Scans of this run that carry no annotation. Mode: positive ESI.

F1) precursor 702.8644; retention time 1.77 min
430.914 4
362.926 16
294.940 5
226.951 100
158.964 15
90.977 7

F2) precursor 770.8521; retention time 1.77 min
430.912 13
362.925 29
294.940 5
226.951 100
158.964 12
90.978 6

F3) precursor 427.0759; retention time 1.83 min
427.078 20
403.057 4
399.084 5
381.070 7
353.099 4
351.060 7
348.009 4
321.049 44
291.038 24
279.038 51
273.028 11
265.022 15
261.028 100
243.017 20
237.026 4
231.018 4
229.856 3
219.019 8
201.007 15
189.007 10
183.232 4
177.006 5
170.997 8
158.997 5
146.991 4
123.876 4

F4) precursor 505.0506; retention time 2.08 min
505.052 14
495.402 6
418.469 7
389.039 100
371.031 26
336.410 10
336.372 11
335.030 9
328.979 5
317.019 10
237.028 24
232.996 6
219.018 21
96.006 5

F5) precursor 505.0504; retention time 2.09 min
505.052 13
425.773 5
389.038 100
371.028 27
335.027 8
323.004 5
317.017 13
287.008 5
237.027 21
219.018 29
201.008 5
171.217 4
168.111 4
161.013 6
95.948 4
85.089 5
54.918 4

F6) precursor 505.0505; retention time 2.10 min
505.051 21
424.855 6
389.040 100
375.130 6
371.028 27
335.029 10
328.981 8
323.007 7
295.685 6
237.029 32
219.018 32
201.007 8
161.013 7

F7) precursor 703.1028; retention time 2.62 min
588.004 4
541.052 11
389.039 100
371.028 31
318.322 4
237.028 15
219.017 22
201.008 5
161.012 4
143.002 4

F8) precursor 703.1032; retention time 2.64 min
541.052 12
395.881 7
389.038 100
371.028 33
237.027 18
219.018 19

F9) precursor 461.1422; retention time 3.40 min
461.140 100
443.060 12
119.133 8

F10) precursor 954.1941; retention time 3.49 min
769.123 18
751.111 19
749.132 9
731.124 17
599.104 100
581.092 93
563.083 20
535.086 12
479.082 7
473.073 15
461.071 53
449.072 12
445.072 10
443.061 45
437.072 69
433.076 15
431.063 10
425.044 32
421.078 22
419.061 22
415.069 13
401.049 8
381.062 8
373.056 10
317.066 87
313.059 7
301.055 65
299.055 47
289.070 13
283.045 40
265.034 21
255.050 18
179.034 55
153.018 25
151.039 9
139.039 81

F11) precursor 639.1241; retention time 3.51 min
624.035 3
544.722 4
531.894 4
477.071 39
425.715 5
357.049 75
339.038 100
338.694 4
336.389 7
321.029 11
297.030 6
291.755 3
279.017 5
255.017 9
237.008 5
219.018 11
194.996 4
166.838 3

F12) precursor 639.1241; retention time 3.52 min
477.071 33
357.049 59
339.039 100
336.361 4
321.028 5
279.018 7
255.017 6
237.029 4
237.007 6
219.017 8
213.008 4

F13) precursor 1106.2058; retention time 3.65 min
745.874 8
644.940 5
599.102 34
581.096 19
563.082 8
473.070 29
461.071 69
443.059 60
437.073 9
425.049 9
419.064 10
415.065 11
397.055 9
336.357 16
331.043 6
299.055 100
287.053 6
192.820 6
153.018 50
139.039 10
134.003 5
92.017 6

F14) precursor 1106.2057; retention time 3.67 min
930.909 4
889.322 5
731.129 8
724.117 5
599.103 45
581.091 15
569.096 6
563.080 5
473.071 37
461.071 59
449.085 7
445.077 6
443.062 46
437.072 19
425.051 12
419.062 7
415.064 6
397.055 6
383.041 5
343.292 4
331.045 7
315.051 5
303.051 7
299.055 100
289.036 12
245.042 4
153.018 51
139.039 8

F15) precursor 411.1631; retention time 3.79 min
411.160 100
383.065 13
365.054 8
219.017 5
203.052 33
181.128 4
96.034 4
78.958 5

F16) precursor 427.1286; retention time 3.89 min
427.130 100
367.105 76
238.170 7
236.886 7
141.960 7
70.086 6

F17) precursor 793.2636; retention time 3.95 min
745.714 4
738.863 3
469.131 100
347.121 18
317.084 13

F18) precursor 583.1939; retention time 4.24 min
583.193 100
495.042 9
421.141 28
336.385 10
336.351 8
301.118 38
202.007 7
191.824 6
185.233 6
139.072 6
124.124 6
82.874 6

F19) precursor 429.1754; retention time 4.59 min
429.173 100
411.237 1
367.245 13
285.115 3
283.097 1
267.121 29
249.111 2
213.091 1
205.120 2
203.106 1
203.053 7

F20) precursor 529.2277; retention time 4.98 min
529.226 100
493.349 4
358.919 4
336.405 7
336.368 5
331.100 56
322.143 4
303.101 4
221.115 89
210.960 4
172.142 4
154.972 3
138.105 3
100.924 3

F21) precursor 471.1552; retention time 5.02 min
471.154 100
411.132 5
369.121 12
351.112 36
337.162 6
336.395 9
327.111 12
309.101 35
307.121 19
292.110 4
291.092 6
283.121 9
267.092 6
265.111 13
264.901 4
247.103 4
225.239 4
214.089 4
177.816 4
70.055 4

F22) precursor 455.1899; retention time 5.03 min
455.186 100
293.171 23
293.134 41
275.124 3
231.134 4
203.053 9

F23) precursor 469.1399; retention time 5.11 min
469.143 10
367.104 4
349.096 15
325.095 11
323.114 3
307.151 100
307.083 11
281.104 4
263.095 3
203.052 6

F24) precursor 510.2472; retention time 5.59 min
510.247 6
492.236 16
474.229 7
431.181 34
369.225 6
358.978 6
351.216 72
347.716 6
320.221 9
295.191 19
293.022 5
277.180 100
249.185 9
137.061 6
81.056 5

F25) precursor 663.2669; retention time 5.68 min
590.397 4
495.422 3
425.806 4
337.139 13
327.133 10
319.129 100
309.123 3
301.118 67
301.084 4
259.108 6
140.007 3

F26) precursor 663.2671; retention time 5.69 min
410.887 8
337.138 11
327.132 12
319.129 100
301.118 70
259.110 9
122.007 6

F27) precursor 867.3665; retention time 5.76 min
745.911 7
701.368 6
666.383 6
642.687 7
631.238 56
613.228 40
595.216 10
478.161 7
436.187 7
381.387 5
319.130 19
313.117 7
301.118 100
283.108 38
252.744 6
228.946 5
178.834 5
178.050 7
149.852 7
130.989 5
122.910 5

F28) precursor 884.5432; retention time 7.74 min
884.543 100
866.529 2
856.538 3
852.516 7
608.258 10
607.254 14
606.246 28
605.239 33
594.279 3
593.276 2
579.261 1
574.221 5
573.211 2
562.258 7
548.237 8
547.234 16
546.219 3
545.218 32
534.223 8
533.216 17
530.231 3
517.223 3
506.230 2
500.217 1
474.205 4
473.196 3

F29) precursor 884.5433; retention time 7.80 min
884.543 100
866.523 2
856.546 2
852.517 7
608.258 9
607.254 13
606.246 27
605.239 33
594.278 3
593.276 2
579.258 1
574.220 4
573.214 2
562.257 7
548.237 7
547.233 16
546.224 3
545.218 32
534.224 8
533.217 17
530.232 3
517.223 3
506.231 2
474.205 3
473.198 3

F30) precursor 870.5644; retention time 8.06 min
870.564 100
838.545 3
594.279 7
593.275 8
592.267 24
591.259 9
560.241 1
548.278 6
534.258 3
533.253 7
531.238 9
520.247 7
519.238 11
516.251 1
505.226 1
503.245 1
492.253 3
460.223 2
459.218 3

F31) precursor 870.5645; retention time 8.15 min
870.564 100
838.535 3
594.279 5
593.274 7
592.267 24
591.260 10
560.238 2
548.278 7
534.257 2
533.254 7
532.246 1
531.239 13
520.247 8
519.239 11
516.250 1
505.223 1
492.252 2
460.223 2
459.217 4

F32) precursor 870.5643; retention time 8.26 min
870.564 100
838.538 3
594.280 5
593.274 8
592.267 24
591.260 10
560.240 1
548.278 5
534.257 2
533.254 6
531.239 11
520.245 8
519.238 12
516.250 1
505.224 1
492.249 2
460.225 2
459.217 3

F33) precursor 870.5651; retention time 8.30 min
870.564 100
838.541 3
594.279 5
593.275 7
592.267 25
591.259 10
560.241 2
548.278 6
534.259 2
533.254 7
531.239 12
520.246 8
519.238 11
516.249 1
505.223 1
492.252 3
460.227 2
459.218 3

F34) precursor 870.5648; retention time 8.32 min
870.563 100
838.536 3
594.279 4
593.275 7
592.267 23
591.259 9
560.244 2
548.279 5
534.257 3
533.254 7
532.244 1
531.239 10
520.246 8
519.238 12
516.248 1
505.223 1
503.244 1
492.251 2
460.225 2
459.217 3

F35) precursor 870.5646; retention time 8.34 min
870.563 100
838.540 3
594.278 5
593.274 7
592.267 25
591.260 10
577.241 1
560.242 2
548.277 6
534.257 2
533.253 7
532.246 1
531.239 13
520.246 8
519.238 12
516.250 1
505.224 1
503.243 1
492.251 3
460.225 2
459.217 4

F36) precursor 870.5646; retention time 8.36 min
870.564 100
838.542 3
594.278 4
593.274 7
592.267 25
591.260 10
560.237 1
548.279 6
534.258 2
533.254 7
532.245 1
531.239 12
520.246 8
519.239 12
516.251 1
505.224 1
492.252 3
460.226 3
459.218 3

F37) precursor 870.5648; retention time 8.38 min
870.564 100
838.540 3
594.277 6
593.274 8
592.267 23
591.260 9
560.240 2
559.238 1
548.279 5
534.257 2
533.255 7
532.249 1
531.239 11
520.246 9
519.239 11
516.252 1
492.251 3
460.225 3
459.218 4

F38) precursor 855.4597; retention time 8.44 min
855.458 100
810.472 3
618.257 4
617.233 9
599.219 75
595.247 20
577.235 84
544.275 3
373.206 4
359.032 3
341.020 3
335.258 10
335.191 5
317.179 5
313.274 15
305.996 3
300.989 18
282.980 26
276.851 3
264.969 6
201.007 3
81.070 3

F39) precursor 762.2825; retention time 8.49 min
762.280 17
745.765 6
739.265 100
721.258 32
659.310 6
641.300 45
617.294 10
573.484 53
332.316 5
328.669 5
185.076 8
184.073 46
175.215 5
169.819 5
149.097 5
127.847 4

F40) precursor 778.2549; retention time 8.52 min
657.270 100
597.250 10
585.250 10
567.239 20
543.240 24
537.228 12
525.229 35
483.801 5
483.220 19
469.941 6
461.284 5
411.289 8
393.281 9
269.189 6
251.179 6
216.979 10
126.999 5
90.869 4
79.983 5

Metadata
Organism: Cissus rotundifolia
Acquired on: Orbitrap Fusion
Run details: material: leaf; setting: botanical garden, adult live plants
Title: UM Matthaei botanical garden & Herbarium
